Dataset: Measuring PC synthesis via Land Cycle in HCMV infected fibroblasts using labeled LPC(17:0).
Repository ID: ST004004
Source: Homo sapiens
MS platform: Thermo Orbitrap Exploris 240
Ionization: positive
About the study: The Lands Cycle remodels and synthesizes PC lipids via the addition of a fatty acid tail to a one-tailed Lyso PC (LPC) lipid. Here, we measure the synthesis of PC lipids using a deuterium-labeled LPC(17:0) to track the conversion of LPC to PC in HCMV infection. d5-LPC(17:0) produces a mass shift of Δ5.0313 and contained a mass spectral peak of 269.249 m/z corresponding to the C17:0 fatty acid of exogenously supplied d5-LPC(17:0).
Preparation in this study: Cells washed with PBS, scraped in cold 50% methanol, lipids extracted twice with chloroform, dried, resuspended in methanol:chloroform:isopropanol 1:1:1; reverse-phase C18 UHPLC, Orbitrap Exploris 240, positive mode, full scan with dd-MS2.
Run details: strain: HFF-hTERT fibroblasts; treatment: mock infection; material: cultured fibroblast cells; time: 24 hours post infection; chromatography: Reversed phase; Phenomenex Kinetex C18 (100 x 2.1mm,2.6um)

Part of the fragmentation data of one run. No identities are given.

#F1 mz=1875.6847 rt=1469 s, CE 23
mz_array = [154.423,180.579,202.089,435.736,708.610,727.810,761.941,1157.558,1617.315,1788.573,1819.829]
intensity_array = [0.619,0.617,1.000,0.715,0.709,0.749,0.723,0.687,0.709,0.710,0.720]

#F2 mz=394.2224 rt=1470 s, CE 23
mz_array = [50.936,88.978,203.085,330.068]
intensity_array = [0.181,0.266,1.000,0.246]

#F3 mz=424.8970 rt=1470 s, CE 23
mz_array = [202.089,404.044]
intensity_array = [1.000,0.544]

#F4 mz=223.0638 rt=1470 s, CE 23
mz_array = [58.952,100.886,126.012,223.063]
intensity_array = [0.178,0.196,0.179,1.000]

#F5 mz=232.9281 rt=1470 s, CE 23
mz_array = [56.048,88.978,135.001,139.039,175.134]
intensity_array = [0.467,1.000,0.524,0.516,0.530]

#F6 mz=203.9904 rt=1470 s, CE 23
mz_array = [98.052,122.085,168.811,203.990]
intensity_array = [0.171,0.170,0.161,1.000]

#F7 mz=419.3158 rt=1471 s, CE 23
mz_array = [86.450,106.844,109.347,185.384,282.904,372.919]
intensity_array = [0.744,0.881,0.746,0.943,1.000,0.810]

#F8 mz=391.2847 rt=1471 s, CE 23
mz_array = [58.807,70.192,87.582,97.851,125.439,163.076,184.402,202.089,251.391,375.506]
intensity_array = [0.513,0.483,0.538,0.500,0.565,0.512,0.515,1.000,0.615,0.505]

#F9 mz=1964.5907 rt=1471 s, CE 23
mz_array = [180.436,184.806,198.848,276.386,287.479,287.578,391.758,974.030,1373.234]
intensity_array = [0.751,0.853,0.716,0.823,0.767,0.862,0.744,0.981,1.000]

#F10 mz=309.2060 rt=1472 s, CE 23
mz_array = [68.031,87.113,146.828,205.023,309.205]
intensity_array = [0.854,0.775,0.853,1.000,0.942]

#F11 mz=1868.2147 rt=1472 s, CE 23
mz_array = [202.089,346.241,371.335,374.516,565.659,1144.953,1189.604,1446.932,1596.626]
intensity_array = [1.000,0.603,0.762,0.561,0.639,0.702,0.653,0.759,0.730]

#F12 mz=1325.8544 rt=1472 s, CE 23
mz_array = [202.066,273.764,341.215,349.148,357.139,500.890]
intensity_array = [1.000,0.611,0.732,0.613,0.577,0.704]

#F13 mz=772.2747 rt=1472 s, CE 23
mz_array = [189.827,207.947,213.809,226.102,239.095,339.367,366.964,369.123,413.093]
intensity_array = [0.850,0.937,0.892,0.835,1.000,0.830,0.797,0.858,0.799]

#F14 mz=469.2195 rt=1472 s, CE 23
mz_array = [180.813,328.871,349.102,469.220]
intensity_array = [0.220,0.265,0.255,1.000]

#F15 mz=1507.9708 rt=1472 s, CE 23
mz_array = [250.978,414.738,467.478,587.564,871.412,1078.342]
intensity_array = [0.996,0.930,0.805,0.854,0.997,1.000]

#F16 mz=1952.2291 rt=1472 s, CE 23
mz_array = [156.366,168.950,190.430,199.323,202.089,876.691]
intensity_array = [0.510,0.512,0.524,0.604,1.000,0.566]

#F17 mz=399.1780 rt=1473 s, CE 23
mz_array = [120.039,134.153,168.995,206.941,289.291,399.178]
intensity_array = [0.020,0.022,0.024,0.025,0.026,1.000]

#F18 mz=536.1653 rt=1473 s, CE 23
mz_array = [184.854,202.089,258.235,281.052,299.062,331.142,371.257,404.846,415.037,503.107]
intensity_array = [0.260,0.452,0.231,0.440,1.000,0.234,0.248,0.239,0.250,0.415]

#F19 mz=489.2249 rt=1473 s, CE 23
mz_array = [63.004,96.067,137.851,202.089,274.007,376.818,395.345,489.225]
intensity_array = [0.084,0.073,0.075,0.153,0.084,0.079,0.091,1.000]

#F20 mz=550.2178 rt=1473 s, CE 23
mz_array = [60.985,91.011,202.089,411.213,523.229]
intensity_array = [0.480,0.474,1.000,0.517,0.529]

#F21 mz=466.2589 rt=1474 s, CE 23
mz_array = [52.994,78.005,93.864,107.997,142.927,236.845,302.348,327.257,435.254]
intensity_array = [0.975,0.977,0.884,0.910,1.000,0.931,0.942,0.927,0.851]

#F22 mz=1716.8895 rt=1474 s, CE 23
mz_array = [150.650,165.172,167.030,209.222,249.594,345.538,539.608,862.968,1021.387,1366.593,1482.044,1529.712]
intensity_array = [0.717,0.708,0.731,0.686,0.824,0.853,0.834,0.767,0.907,0.765,0.794,1.000]

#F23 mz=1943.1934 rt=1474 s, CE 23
mz_array = [164.193,178.076,481.893,486.557,610.984,958.093,1311.590,1315.283,1867.206]
intensity_array = [0.808,0.809,0.872,0.787,0.926,0.815,0.811,0.875,1.000]

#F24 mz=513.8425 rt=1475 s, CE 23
mz_array = [111.033,111.704,114.750,125.353,158.778,172.666,188.725,242.694]
intensity_array = [0.739,0.817,0.772,0.764,0.763,0.831,0.778,1.000]

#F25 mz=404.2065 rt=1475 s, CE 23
mz_array = [87.894,149.908,180.203,202.066,237.112,379.388]
intensity_array = [0.476,0.503,0.458,1.000,0.568,0.426]

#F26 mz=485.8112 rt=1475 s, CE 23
mz_array = [79.018,101.035,175.863,231.075,272.069,335.412]
intensity_array = [0.896,0.936,1.000,0.973,0.907,0.958]

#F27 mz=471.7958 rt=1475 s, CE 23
mz_array = [112.964,195.862,357.299,441.285]
intensity_array = [0.949,0.826,1.000,0.754]

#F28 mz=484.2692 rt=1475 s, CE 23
mz_array = [57.918,335.072,343.067,484.275]
intensity_array = [0.398,0.461,0.392,1.000]

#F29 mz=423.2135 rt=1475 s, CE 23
mz_array = [73.903,237.779,265.244,423.214]
intensity_array = [0.092,0.094,0.105,1.000]

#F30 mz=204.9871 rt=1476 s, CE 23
mz_array = [202.887,204.987]
intensity_array = [0.120,1.000]

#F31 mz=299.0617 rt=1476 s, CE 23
mz_array = [50.845,56.551,58.885,59.675,65.723,67.484,99.769,130.719,137.238,181.731,233.124,299.062]
intensity_array = [0.386,0.375,0.408,0.397,0.392,0.408,0.377,0.347,0.349,0.421,0.404,1.000]

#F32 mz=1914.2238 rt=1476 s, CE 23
mz_array = [150.361,151.611,197.982,202.089,206.453,344.805,748.179,1348.355]
intensity_array = [0.540,0.527,0.589,1.000,0.518,0.569,0.532,0.614]

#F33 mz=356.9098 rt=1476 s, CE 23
mz_array = [62.067,99.991,119.893]
intensity_array = [1.000,0.957,0.998]

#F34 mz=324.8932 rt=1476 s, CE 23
mz_array = [52.574,53.814,68.917,147.656,202.066]
intensity_array = [0.451,0.508,0.516,0.462,1.000]

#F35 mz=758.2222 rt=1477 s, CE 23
mz_array = [95.125,149.045,167.056,187.948,221.085,225.043,239.095,281.052,295.103,299.062,341.019,355.070,359.029,415.037,429.089,430.088,503.107,758.219]
intensity_array = [0.037,0.083,0.110,0.041,0.145,0.052,0.224,0.323,0.080,1.000,0.093,0.383,0.415,0.456,0.529,0.040,0.542,0.091]

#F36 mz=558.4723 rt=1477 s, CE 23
mz_array = [63.108,70.195,103.221,126.158,139.816,146.350,150.277,176.562,202.089,206.451,242.317,280.674]
intensity_array = [0.559,0.545,0.538,0.477,0.594,0.608,0.540,0.573,1.000,0.611,0.503,0.496]

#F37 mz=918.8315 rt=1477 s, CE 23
mz_array = [107.967,122.116,126.077,168.995,170.940,269.884,308.016,680.658,720.078,768.332]
intensity_array = [1.000,0.835,0.856,0.815,0.925,0.789,0.883,0.895,0.853,0.854]

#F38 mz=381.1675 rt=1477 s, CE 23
mz_array = [72.980,110.992,194.023,315.191,381.167]
intensity_array = [0.070,0.069,0.074,0.071,1.000]

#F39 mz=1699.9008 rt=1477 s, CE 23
mz_array = [154.893,156.229,180.472,185.678,221.618,260.776,281.269,293.374,297.942,342.407,602.088,669.611,767.261]
intensity_array = [0.866,0.873,0.705,1.000,0.727,0.965,0.687,0.737,0.795,0.879,0.807,0.835,0.860]

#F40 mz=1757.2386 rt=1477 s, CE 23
mz_array = [177.236,187.127,202.089,237.898,1410.062]
intensity_array = [0.681,0.540,1.000,0.608,0.627]

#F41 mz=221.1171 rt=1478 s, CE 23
mz_array = [90.977,221.117]
intensity_array = [0.349,1.000]

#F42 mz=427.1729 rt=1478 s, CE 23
mz_array = [225.142,313.703,316.953,392.425,397.964,427.172]
intensity_array = [0.194,0.183,0.197,0.178,0.196,1.000]

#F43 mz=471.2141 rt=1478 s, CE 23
mz_array = [157.173,171.809,176.986,195.869,471.214]
intensity_array = [0.394,0.309,0.352,0.304,1.000]

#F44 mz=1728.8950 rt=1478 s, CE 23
mz_array = [202.089,216.591,278.415,286.180,330.308,395.117,429.427,461.101,475.979,480.026,1018.315,1545.142]
intensity_array = [1.000,0.577,0.603,0.629,0.513,0.525,0.603,0.488,0.554,0.558,0.564,0.659]

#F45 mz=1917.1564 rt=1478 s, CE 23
mz_array = [198.700,216.746,245.780,969.856,1246.104,1340.769]
intensity_array = [0.694,0.702,0.803,0.870,0.829,1.000]

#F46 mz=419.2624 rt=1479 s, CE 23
mz_array = [56.233,56.776,59.427,63.018,66.632,72.443,76.630,79.941,224.577,269.628]
intensity_array = [0.897,0.804,0.871,0.817,0.861,0.780,0.879,0.819,1.000,0.777]

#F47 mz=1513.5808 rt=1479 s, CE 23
mz_array = [190.097,221.299,298.373,324.353,347.317,356.814,444.574,468.963,622.356,639.549,731.841,808.675,1069.341]
intensity_array = [0.933,0.843,0.875,1.000,0.838,0.940,0.876,0.966,0.869,0.918,0.909,0.954,0.930]

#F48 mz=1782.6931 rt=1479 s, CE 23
mz_array = [199.143,206.567,208.028,222.889,404.465,741.741,995.610,1318.468]
intensity_array = [0.802,0.818,0.819,0.871,0.762,0.904,1.000,0.998]

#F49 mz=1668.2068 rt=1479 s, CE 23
mz_array = [154.044,419.862,487.439,561.374,600.240,800.485,895.083,913.262,973.716,1063.253,1419.531,1522.632]
intensity_array = [0.797,0.823,0.971,0.848,0.800,0.924,0.773,0.770,0.822,0.736,0.844,1.000]

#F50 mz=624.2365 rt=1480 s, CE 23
mz_array = [73.359,73.440,104.175,180.508,202.089,385.821,535.596]
intensity_array = [0.571,0.501,0.528,0.625,1.000,0.543,0.638]

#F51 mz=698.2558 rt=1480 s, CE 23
mz_array = [80.948,105.897,132.935,202.066,221.085,239.094,281.053,295.104,318.288,335.356,406.485,548.389,694.003]
intensity_array = [0.426,0.403,0.418,0.762,0.601,1.000,0.526,0.851,0.490,0.461,0.439,0.465,0.511]

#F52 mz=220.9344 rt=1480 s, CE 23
mz_array = [54.907,90.977,117.095,202.066]
intensity_array = [0.255,1.000,0.233,0.355]

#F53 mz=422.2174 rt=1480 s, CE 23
mz_array = [63.944,250.895,326.680,349.678,361.032,399.930]
intensity_array = [0.821,0.763,0.798,0.867,0.743,1.000]

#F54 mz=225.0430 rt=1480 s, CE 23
mz_array = [101.873,140.111,168.935,173.022,225.043]
intensity_array = [0.305,0.282,0.277,0.330,1.000]

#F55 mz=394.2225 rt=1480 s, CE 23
mz_array = [113.841,202.066,212.220,256.292,378.167]
intensity_array = [0.483,1.000,0.489,0.538,0.468]

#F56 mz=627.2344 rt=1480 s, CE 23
mz_array = [85.953,143.926,148.139,544.014]
intensity_array = [0.939,0.905,0.946,1.000]

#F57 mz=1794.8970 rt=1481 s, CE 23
mz_array = [392.359,458.683,586.173,986.391,1382.353,1404.169,1425.358,1444.101,1460.591,1640.068]
intensity_array = [0.807,0.855,0.872,1.000,0.940,0.956,0.933,0.932,0.846,0.888]

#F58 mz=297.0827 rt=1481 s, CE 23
mz_array = [50.404,52.446,65.305,83.506,104.098,202.089,293.652]
intensity_array = [0.436,0.490,0.499,0.513,0.458,1.000,0.475]

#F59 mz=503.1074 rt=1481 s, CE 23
mz_array = [54.921,85.980,107.099,149.045,166.034,167.056,202.066,204.166,206.880,221.084,238.003,281.052,299.062,359.028,415.036]
intensity_array = [0.327,0.297,0.319,0.416,0.362,0.484,0.556,0.311,0.372,0.329,0.371,0.355,0.679,0.419,1.000]

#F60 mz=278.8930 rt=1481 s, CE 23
mz_array = [91.873,133.147,235.188]
intensity_array = [0.823,0.764,1.000]

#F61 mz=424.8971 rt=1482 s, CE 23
mz_array = [70.998,74.957,103.049,201.071,296.721]
intensity_array = [0.748,0.755,1.000,0.809,0.799]

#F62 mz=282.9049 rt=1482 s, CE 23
mz_array = [69.015,73.985,75.095,200.141]
intensity_array = [0.648,0.652,0.687,1.000]

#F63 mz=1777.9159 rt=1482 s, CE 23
mz_array = [486.249,532.857,606.317,1268.485,1766.858]
intensity_array = [0.804,0.905,1.000,0.885,0.891]

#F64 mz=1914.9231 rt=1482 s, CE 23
mz_array = [177.199,340.499,1070.950]
intensity_array = [0.809,0.835,1.000]

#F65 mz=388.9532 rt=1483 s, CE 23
mz_array = [106.868,108.068,201.066,256.268,257.920,265.144]
intensity_array = [1.000,0.884,0.846,0.878,0.946,0.907]

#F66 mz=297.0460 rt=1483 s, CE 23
mz_array = [78.103,101.856,116.065,122.157,228.049,297.046]
intensity_array = [0.339,0.345,0.340,0.343,0.440,1.000]

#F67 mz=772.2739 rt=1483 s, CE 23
mz_array = [82.930,119.127,255.762,265.088,283.223,303.325,307.691,355.816]
intensity_array = [1.000,0.955,0.773,0.768,0.806,0.943,0.835,0.862]

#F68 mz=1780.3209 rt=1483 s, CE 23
mz_array = [234.834,615.161,618.268,676.076,1279.508]
intensity_array = [0.855,0.944,0.907,0.919,1.000]

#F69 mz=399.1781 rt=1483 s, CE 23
mz_array = [57.889,75.872,159.145,202.066,281.816,354.300,376.967,399.178]
intensity_array = [0.027,0.025,0.024,0.043,0.029,0.027,0.027,1.000]

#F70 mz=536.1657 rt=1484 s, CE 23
mz_array = [134.890,267.961,281.053,299.062,404.128,415.038]
intensity_array = [0.361,0.354,0.623,1.000,0.372,0.865]

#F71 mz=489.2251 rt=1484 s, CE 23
mz_array = [62.655,62.682,70.207,80.392,84.569,101.352,102.583,121.281,171.229,222.313,440.279,489.224]
intensity_array = [0.069,0.082,0.077,0.092,0.081,0.086,0.077,0.070,0.093,0.096,0.075,1.000]

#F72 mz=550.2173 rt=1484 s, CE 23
mz_array = [113.848,117.969,128.834,364.771]
intensity_array = [0.874,0.981,1.000,0.829]

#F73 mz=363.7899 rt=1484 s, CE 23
mz_array = [133.132,175.201,320.778]
intensity_array = [0.806,0.842,1.000]

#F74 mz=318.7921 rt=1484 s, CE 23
mz_array = [105.932,112.105,114.847,164.129,202.066]
intensity_array = [0.501,0.589,0.492,0.439,1.000]
